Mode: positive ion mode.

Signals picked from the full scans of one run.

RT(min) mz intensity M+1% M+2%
5.17 771.157 5.5e2 36 13
5.25 859.125 3.1e2 - -
5.29 493.091 4.1e3 40 -
5.29 985.181 1.0e3 45 17
5.29 495.112 4.8e2 - -
5.29 353.073 2.0e2 - -
5.29 492.100 1.4e2 - -
5.29 331.068 8.8e1 - -
5.30 1038.080 1.0e2 102 47
5.30 588.040 8.0e1 - -
5.30 592.015 6.6e1 - -
5.32 463.098 3.1e2 27 -
5.32 214.176 1.6e2 - -
5.46 659.153 1.1e2 - -
5.50 831.170 2.1e2 35 -
5.51 493.107 4.3e2 28 -
5.52 745.152 7.4e1 - -
5.53 689.158 4.7e2 41 -
5.63 659.154 1.7e2 - -
5.67 158.963 1.2e2 - -
5.67 801.167 2.1e2 44 -
5.72 689.158 5.4e2 41 -
5.77 411.020 1.3e2 - -
5.84 113.969 6.9e1 - -
6.05 699.139 6.7e1 - -
6.71 130.971 6.7e1 - -
7.02 497.113 8.9e1 27 -
7.03 497.119 7.5e1 32 -
7.06 332.074 1.8e2 - -
7.07 331.066 7.7e2 - -
7.09 527.123 2.3e2 28 -
7.15 351.200 4.9e2 23 -
7.15 195.137 1.8e2 - -
7.15 276.198 1.7e2 - -
7.15 713.328 1.3e2 44 52
7.15 275.190 6.6e2 - -
7.15 293.201 4.6e2 20 -
7.15 710.322 4.0e2 73 27
7.15 383.133 9.9e1 21 -
7.15 681.376 8.9e1 - -
